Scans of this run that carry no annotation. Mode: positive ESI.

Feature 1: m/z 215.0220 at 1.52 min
Ion m/z|abundance
114.0924|100
113.1089|69
114.1010|19
156.1086|16
72.0847|16
156.1164|15
115.0873|14
72.0454|11
72.0532|6
74.0253|6
201.1288|6
67.0568|5
60.0613|5
115.0999|4

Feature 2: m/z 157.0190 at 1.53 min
Ion m/z|abundance
111.0453|100
111.0522|21
85.0295|10
109.0301|8
112.0508|8
83.0503|7
85.0347|6

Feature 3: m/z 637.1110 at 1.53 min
Ion m/z|abundance
445.0590|100
427.0652|31
428.0665|22
421.0315|17
369.0090|17
420.0373|14
570.1166|12
314.0207|10
446.1510|8
215.0508|7
447.0521|7
539.1874|7
252.9989|7
351.0050|7
445.0068|7
290.0986|6
462.9548|6
237.0357|5
439.0421|5
618.1122|5
423.0161|5
446.0533|5

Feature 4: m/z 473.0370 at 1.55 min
Ion m/z|abundance
237.0373|100
259.0188|91
455.0432|22
238.0418|19
237.0232|16
455.0639|13
280.9995|12
281.0113|10
299.0139|8
455.0325|8
456.0453|7
100.1183|5
253.0038|5
219.0215|5
280.9910|5
260.0254|5
409.0821|4
282.9420|4

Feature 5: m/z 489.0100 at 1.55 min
Ion m/z|abundance
253.0045|100
471.0151|91
471.0380|85
253.0188|77
412.9749|65
489.0153|54
274.9922|47
384.9890|30
368.9911|30
472.0276|29
394.9752|18
308.9401|17
100.1114|15
254.0215|15
237.0320|13
275.9921|12
275.0706|10
221.0662|10
262.1288|9
217.0320|9
352.9477|9
430.1044|9

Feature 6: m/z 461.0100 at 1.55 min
Ion m/z|abundance
268.9737|100
215.0570|29
268.9893|16
269.9761|13
443.0327|8
168.9257|7
366.9737|6
138.9544|6
270.1206|6
443.2679|5
136.0630|5
224.9744|5
116.0349|5
270.9800|4
172.1440|4

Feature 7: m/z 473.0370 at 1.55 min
Ion m/z|abundance
259.0206|100
237.0351|78
299.0090|15
455.0506|14
280.9996|12
455.0330|8
260.0242|8
219.0235|6
219.0352|5
456.0648|5
222.9803|5
154.9785|4

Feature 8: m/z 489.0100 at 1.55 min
Ion m/z|abundance
471.0267|100
471.0093|88
253.0065|57
253.0160|50
275.0023|39
384.9832|31
274.9871|25
472.0366|24
412.9732|15
340.9971|15
370.9738|14
259.0216|14
298.9716|13
253.0266|12
237.0281|12
237.0402|10
472.0179|10
259.0127|10
234.9979|9
237.0550|9
234.1183|7
371.0691|7

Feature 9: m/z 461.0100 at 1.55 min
Ion m/z|abundance
268.9756|100
215.0609|17
215.0497|17
100.1131|13
181.0015|10
269.9843|10
366.9923|8
366.9724|7
425.0291|7
180.9898|7
224.9917|6
215.0748|5
268.9532|5
216.0555|5
444.0224|5

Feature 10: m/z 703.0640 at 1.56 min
Ion m/z|abundance
511.0254|100
528.9714|37
511.9712|28
510.9984|24
489.0244|23
512.0027|18
685.0514|15
627.0211|14
237.0314|13
493.0057|12
100.1114|12
461.0380|11
313.9281|11
490.0271|10
511.1101|10
409.9249|9
457.8316|8
510.9732|8
685.0775|8
452.9794|8
362.0677|7
452.2765|7

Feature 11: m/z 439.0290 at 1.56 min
Ion m/z|abundance
100.1110|100
202.9953|27
100.1172|26
101.1142|23
184.9853|21
102.9513|18
140.9953|12
422.1924|11
83.0941|11
126.9513|11
237.0314|11
260.0064|11
154.9845|9
158.0502|9
237.9648|9
202.9879|9
160.9891|8
177.8123|8
185.0002|8
203.0095|8
259.0149|8
116.9665|8

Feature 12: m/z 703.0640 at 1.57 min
Ion m/z|abundance
511.0225|100
685.0604|52
489.0268|47
512.0140|33
510.9989|31
490.0307|22
215.0562|18
512.0587|14
131.0605|14
253.0044|13
512.9951|12
641.0022|9
512.0881|9
455.9799|9
420.0202|8
471.0170|8
554.8504|8
610.9274|8
460.0276|7
493.0353|7
686.0876|7
515.9492|6

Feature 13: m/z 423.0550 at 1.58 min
Ion m/z|abundance
231.0197|100
213.0082|25
244.1600|23
329.0132|11
154.9654|11
187.0265|10
110.9783|7
187.0364|7
100.1167|4

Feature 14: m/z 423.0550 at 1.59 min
Ion m/z|abundance
231.0183|100
213.0099|48
262.1727|28
244.1524|20
187.0274|19
154.9648|18
244.1644|15
406.2123|13
329.0235|10
187.0353|6

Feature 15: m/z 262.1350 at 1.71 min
Ion m/z|abundance
244.1550|100
144.0669|24
97.0297|17
226.1451|9
162.0781|8
115.0397|8
96.0456|7
245.1536|4
112.1129|4

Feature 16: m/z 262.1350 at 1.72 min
Ion m/z|abundance
244.1551|100
144.0664|22
97.0300|16
162.0779|9
245.1595|9
115.0402|8
226.1450|6
127.0388|6
96.0451|6
112.1133|5

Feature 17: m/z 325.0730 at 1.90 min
Ion m/z|abundance
250.0705|100
149.0243|41
102.0567|15
251.0699|14
74.0626|13
56.0493|6

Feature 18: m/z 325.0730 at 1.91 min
Ion m/z|abundance
250.0713|100
102.0559|48
149.0201|41
149.0306|34
251.0775|11
100.1134|7
272.1068|7
121.0142|6
160.0448|6
199.9293|6
165.0065|5
164.0372|5
194.0855|5
148.1185|4
176.0738|4

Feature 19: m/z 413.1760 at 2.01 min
Ion m/z|abundance
152.0484|100
244.1502|18
262.1635|10
230.0884|10
336.9114|6
177.0999|6
327.9903|5
396.2252|5
232.1019|5
234.1126|5
313.0436|5
227.1027|5
323.0523|4

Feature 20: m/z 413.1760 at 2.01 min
Ion m/z|abundance
152.0469|100
244.1566|92
262.1646|17
223.0782|17
219.1228|12
282.0809|11
197.0103|9
218.0061|7
147.1207|7
209.9362|7
354.8108|6
339.1961|6
353.1430|6
144.0679|6
154.0812|6
245.1528|6
284.9219|6
154.0432|5
274.0391|5
108.0601|5
272.9705|5
327.0462|5

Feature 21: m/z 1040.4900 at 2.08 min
Ion m/z|abundance
1022.4506|100
634.2996|52
634.3244|24
1023.4711|23
802.3597|20
741.3671|20
952.4233|16
1023.4397|16
837.3994|15
1010.9207|13
820.3911|13
635.2988|11
1024.4484|11
806.7471|10
1012.5971|10
794.7338|9
503.2146|9
741.3330|9
801.3619|9
837.3502|9
838.4160|9
563.0249|8

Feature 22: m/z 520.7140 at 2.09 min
Ion m/z|abundance
138.0571|100
204.0894|42
127.0793|29
126.0548|23
327.1766|21
187.0819|20
181.1039|19
373.1682|17
126.0614|17
186.0807|15
342.1259|14
331.0529|13
275.0869|11
297.1480|11
172.1339|10
98.0609|10
171.9097|10
474.2213|10
473.2771|9
459.2197|8
357.1568|8
168.0745|7

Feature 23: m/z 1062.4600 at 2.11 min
Ion m/z|abundance
1062.4735|100
1044.4475|22
1045.4396|19
953.0837|7
1046.3217|7
108.0464|6
577.1791|6
631.2125|6
912.0836|6
1046.4211|6
284.0896|6
783.6896|5
922.2141|5
950.1288|5
576.1367|5
427.1389|4
824.1699|4
861.3099|4
922.6805|4

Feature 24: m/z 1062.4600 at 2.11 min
Ion m/z|abundance
1062.4474|100
933.2946|8
1043.6799|8
1045.4337|7
961.7722|6
1045.4668|6
663.7195|6
517.1490|5
843.0273|5
826.7229|5
1001.4213|5
874.9118|4
1044.4188|4
657.3016|4
847.1277|4
865.2797|4
721.2253|4

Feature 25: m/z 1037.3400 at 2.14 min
Ion m/z|abundance
1037.3408|100
1027.2491|9
897.1318|7
888.2133|6
1017.7739|6
868.4039|6
489.2095|5
659.1799|5
698.4234|5
881.0612|5

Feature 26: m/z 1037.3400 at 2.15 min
Ion m/z|abundance
720.6536|100
598.2201|79
774.7369|79
633.5533|73
1007.2820|73
888.6798|61
290.7689|55
728.8207|55
950.2915|55

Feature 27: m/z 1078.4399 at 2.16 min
Ion m/z|abundance
672.2650|100
672.2411|88
950.1824|29
757.1934|28
419.2033|27
587.1657|27
857.3232|27
668.2891|25

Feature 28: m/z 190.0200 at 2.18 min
Ion m/z|abundance
116.0499|100
172.0428|41
128.0537|40
144.0822|32
128.0470|31
94.0673|23
130.0287|22
75.0241|21
107.9169|20
101.0395|19
172.0339|18
89.0378|15
145.0870|15
154.0258|14
129.0664|14
131.0721|13
91.0625|12
134.0900|12
132.0526|12
145.0391|12
173.0488|12
144.0477|10

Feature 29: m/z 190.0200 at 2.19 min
Ion m/z|abundance
128.0526|100
116.0517|87
172.0379|15
130.0345|13
89.0371|12
129.0486|10
120.0474|9
173.0457|8
119.0886|8
175.1027|8
101.0379|8
145.0842|8
117.0595|6
164.1084|6
84.9619|5
129.0550|5
101.0444|5
147.0846|5
174.0579|5
148.1132|4
144.0401|4
125.0729|4

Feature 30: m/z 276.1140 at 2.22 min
Ion m/z|abundance
147.0448|100
158.0448|78
258.1344|49
97.0292|48
240.1230|20
176.0572|19
119.0484|10
114.1025|9
112.0402|7
114.0557|6
259.1372|6
119.0551|4

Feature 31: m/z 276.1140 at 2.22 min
Ion m/z|abundance
147.0443|100
158.0454|72
97.0294|52
258.1337|42
240.1233|22
114.0564|12
176.0560|11
119.0492|8
259.1348|5
114.1019|5

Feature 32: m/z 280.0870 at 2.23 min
Ion m/z|abundance
202.0527|100
201.0472|83
120.0802|23
136.0856|20
174.0560|20
136.0778|19
179.0851|19
156.0804|17
120.0734|16
135.0460|16
175.1329|15
163.0388|13
234.1198|12
112.0942|12
130.0634|11
152.0852|11
105.0695|10
130.0721|10
181.0964|10
121.0764|9
157.0650|9
188.0707|9

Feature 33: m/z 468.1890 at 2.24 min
Ion m/z|abundance
290.1364|100
406.2274|82
126.0999|39
299.0311|36
165.0793|33
407.2178|32
406.2097|30
248.1206|25
210.0816|22
367.1495|22
213.0737|22
428.1985|22
291.1415|19
428.1181|17
278.1714|16
256.1176|16
407.2080|15
269.0668|15
450.1812|14
393.1501|14
157.1085|13
336.1144|12

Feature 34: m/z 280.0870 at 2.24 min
Ion m/z|abundance
202.0538|100
201.0482|35
127.0733|17
120.0804|11
131.0551|11
156.0882|11
145.0240|10
181.1060|9
185.0901|9
105.0676|9
170.1075|8
119.0494|8
111.0512|8
165.0584|7
87.0299|7
237.1060|7
178.9508|7
234.9939|7
156.0811|6
262.1052|6
118.0666|6
95.0445|5

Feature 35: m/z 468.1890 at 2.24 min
Ion m/z|abundance
406.2213|100
290.1326|64
409.1682|16
146.0985|16
254.0709|13
146.0875|10
407.2212|8
304.0259|7
298.0953|6
131.1369|6
314.0919|5
168.1393|5
340.1024|5
362.1897|5
160.0615|5
247.1304|5
260.0453|5
349.1886|5
432.1418|5
451.2176|5
183.0746|4
255.0934|4

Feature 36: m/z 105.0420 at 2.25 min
Ion m/z|abundance
77.0389|100
103.0551|17
79.0558|12

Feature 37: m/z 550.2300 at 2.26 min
Ion m/z|abundance
244.1534|100
178.1236|79
226.1461|41
389.1988|40
178.1152|35
126.0569|31
431.2344|28
406.2112|26
510.6837|26
532.2416|26
370.1913|25
126.0677|24
245.1507|23
168.0720|20
290.0764|20
405.0855|19
489.1147|18
235.0378|17
173.1030|16
484.7230|16
388.1573|15
208.0995|14

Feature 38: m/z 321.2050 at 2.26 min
Ion m/z|abundance
105.0705|100
200.1485|33
142.1038|19
122.0981|16
106.0818|14
141.1191|13
182.1347|13
229.0748|11
122.0920|9
200.1560|8
117.0749|7
98.0969|6
106.0722|6
107.0534|5
127.0748|5
249.1771|5
211.0851|4
307.1906|4
180.1041|4

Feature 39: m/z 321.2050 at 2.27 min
Ion m/z|abundance
105.0702|100
130.9908|17
200.1473|17
142.1307|16
157.0518|14
159.0824|12
209.1360|11
103.0583|10
122.0944|10
164.0440|10
190.1082|10
142.1241|9
285.0956|8
186.0921|8
143.0788|7
145.0094|7
142.1080|7
202.0630|7
240.0461|7
252.0717|7
286.1356|7
132.1049|7

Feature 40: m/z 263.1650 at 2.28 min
Ion m/z|abundance
174.1494|100
130.0881|90
156.1375|77
98.0960|66
222.1286|45
156.1468|42
72.0467|32
116.1029|20
116.1097|19
96.0834|18
112.1133|18
114.0887|18
114.0964|17
182.0457|16
138.1329|15
193.1112|14
98.1040|12
167.0855|11
81.0687|10
175.1500|9
145.0733|9
120.0854|9

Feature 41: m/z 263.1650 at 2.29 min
Ion m/z|abundance
174.1501|100
98.0974|74
156.1404|70
130.0859|64
72.0469|16
222.1313|14
114.0913|13
116.1114|10
112.1124|9
116.1001|9
130.0495|8
96.0801|8
112.1180|8
114.0990|8
175.1557|7
120.0900|7
138.1293|6
217.1465|5
182.0492|5
157.1393|5
131.0917|5
108.0463|5

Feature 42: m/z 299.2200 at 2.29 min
Ion m/z|abundance
100.1134|100
200.1481|36
182.1354|14
83.0884|13
114.0736|8
101.1176|7
136.0827|6
213.0094|4
124.0826|4

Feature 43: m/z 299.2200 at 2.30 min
Ion m/z|abundance
100.1122|100
200.1468|52
182.1357|25
83.0851|18
142.1060|12
110.9792|4

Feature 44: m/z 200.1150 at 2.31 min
Ion m/z|abundance
142.1035|100
98.0966|41
182.1342|34
140.0883|24
114.0736|15
143.1105|5
81.0695|4

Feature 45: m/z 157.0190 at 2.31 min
Ion m/z|abundance
111.0447|100
111.0515|27
115.0527|21
128.0673|13
55.0589|11
81.0723|10
89.0422|9
130.0655|9
99.0105|7
112.0441|7
83.0493|7
91.0600|7
92.0604|7
83.0064|7
116.0400|7
128.0507|7
70.0669|6
74.9383|6
93.0327|6
151.0297|6
91.0522|6
98.0985|6

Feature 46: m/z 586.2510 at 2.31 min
Ion m/z|abundance
568.2603|100
244.1590|90
569.2616|22
245.1631|18
262.1624|11
406.2005|7
569.3077|7
300.1527|4
226.1334|4

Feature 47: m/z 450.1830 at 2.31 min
Ion m/z|abundance
172.1340|100
233.0652|74
261.9951|33
145.0541|32
237.0886|25
371.1479|24
155.0390|22
182.0416|21
258.1899|21
279.0992|21
304.1767|21
263.0913|21
314.1036|20
280.0846|19
316.1030|19
230.1072|18
116.0711|17
299.0813|17
313.3694|16
415.1274|16
392.1166|16
255.0934|15

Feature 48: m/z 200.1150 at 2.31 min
Ion m/z|abundance
142.1039|100
98.0972|48
182.1341|30
140.0874|23
114.0724|14
182.1423|9
140.0946|6
100.0568|5
126.0725|5
99.1002|4

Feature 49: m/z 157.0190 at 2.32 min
Ion m/z|abundance
111.0458|100
70.0678|15
91.0534|11
130.0650|11
103.0582|11
83.0119|7
108.9617|5

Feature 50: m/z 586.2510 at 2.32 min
Ion m/z|abundance
568.2628|100
244.1535|77
569.2659|29
244.1685|19
262.1646|9
170.0429|7
586.2567|6
226.1413|5
388.2018|5
522.1776|5
342.0992|4
569.1227|4

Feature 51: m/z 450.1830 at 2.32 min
Ion m/z|abundance
172.1292|100
223.1079|68
347.1719|65
277.1465|62
127.0374|58
300.1440|57
112.1140|55
124.1136|46
145.1416|46
299.1855|43
207.1143|39
70.0707|38
112.1076|38
308.9993|38
136.0788|36
257.8522|36
390.1630|36
201.0397|35
201.9563|35
218.0739|35
280.1059|35
282.9734|35

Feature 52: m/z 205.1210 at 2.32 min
Ion m/z|abundance
124.0390|100
98.0964|51
124.0484|22
78.0351|18
72.0485|12
160.0389|11
98.1038|10
191.0952|9
118.0648|8
178.0914|6
151.0674|6
105.0728|6
130.0653|6
130.0859|6
148.0784|5
71.0888|5
159.0385|5
104.0479|5
81.0745|5
80.0495|5
136.0804|4
72.0430|4

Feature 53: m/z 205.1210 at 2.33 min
Ion m/z|abundance
124.0395|100
98.0979|54
78.0344|15
79.0569|9
83.0894|6
130.0874|6
160.0788|6
144.0879|5
146.0609|5
132.0510|4

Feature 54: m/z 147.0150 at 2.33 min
Ion m/z|abundance
91.0550|100
91.0622|22
102.0501|14
118.0640|11
65.0373|10
131.0718|9
119.0520|8
65.0426|7
120.0467|6
107.0729|6
79.0552|5
132.0513|4
133.0538|4
90.0476|4
120.0789|4

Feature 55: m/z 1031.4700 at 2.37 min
Ion m/z|abundance
1022.4568|100
1023.4739|63
1022.9556|51
634.3136|16
830.9982|13
947.5478|10
1023.9810|10
837.3859|9
345.1809|9
929.9261|8
819.3929|8
921.3964|8
70.9942|8
665.3156|8
880.4010|8
987.9031|8
1013.9858|7
624.7725|7
841.3932|6
788.3688|6
669.1922|6
694.3214|5

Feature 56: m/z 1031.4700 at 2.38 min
Ion m/z|abundance
1031.4609|100
1022.9471|29
634.3132|24
1022.4639|23
1023.4655|16
474.2126|13
1024.4751|10
819.3783|10
892.1716|9
204.0904|8
876.3598|7
707.5717|6
837.4185|6
969.4111|6
951.4075|5
803.6497|5
973.1152|5
951.9091|5
367.1176|4
545.2644|4
471.0298|4
731.3291|4

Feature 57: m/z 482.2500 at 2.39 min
Ion m/z|abundance
206.1271|100
206.1166|69
277.1668|45
124.0377|28
320.1156|10
207.1252|10
208.0794|10
91.0584|10
408.9641|8
124.0493|8
482.2556|8
178.0935|7
446.2170|7
425.1282|7
367.1591|6
362.1554|6
292.0219|6
325.0747|6
421.1929|6
188.0586|6
301.1605|6
229.0888|5

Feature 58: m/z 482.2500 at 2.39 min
Ion m/z|abundance
206.1162|100
277.1621|42
277.1813|31
420.9742|29
206.1277|24
278.1708|19
162.1302|12
124.0399|10
158.1259|10
109.0471|10
147.0516|10
177.0664|9
72.0815|8
110.0625|8
410.2881|8
472.0692|8
182.0328|7
435.2686|7
120.0862|7
146.1061|7
446.1543|7
85.0342|7

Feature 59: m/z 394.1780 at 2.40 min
Ion m/z|abundance
244.1543|100
277.1646|51
376.1973|20
226.1450|13
147.0437|10
245.1627|9
278.1687|7
118.0885|6
118.0828|6
193.0864|5
73.0305|5
114.1018|5
147.0539|5
196.1309|4
377.2154|4
119.0911|4
185.1070|4

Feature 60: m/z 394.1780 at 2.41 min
Ion m/z|abundance
244.1538|100
277.1631|39
226.1449|35
277.1751|23
244.1654|20
147.0491|16
376.1873|15
245.1553|12
114.1053|12
120.0832|11
221.1124|11
278.1671|10
147.0421|10
376.2036|9
358.1996|8
97.0290|7
118.0945|7
262.2029|7
182.0498|6
296.1271|6
116.0758|5
178.0039|5

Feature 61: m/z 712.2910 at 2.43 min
Ion m/z|abundance
406.2105|100
244.1535|25
694.2874|8
407.2321|7
407.2122|7
462.1833|7
407.1969|5
293.1618|5
227.1616|4
262.1618|4
677.2502|4

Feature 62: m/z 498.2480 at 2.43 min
Ion m/z|abundance
206.1198|100
293.1619|21
124.0390|15
207.1214|12
162.1304|7
293.1733|5

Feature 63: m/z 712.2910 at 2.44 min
Ion m/z|abundance
406.2069|100
244.1489|10
407.2122|10
244.1604|5
401.1029|5
204.0942|5
373.1691|4
372.1036|4

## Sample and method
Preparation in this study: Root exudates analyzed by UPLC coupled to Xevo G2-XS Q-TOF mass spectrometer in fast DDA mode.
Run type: pooled QC
Data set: CoverCrop RootExudates LCMS/MS DDA
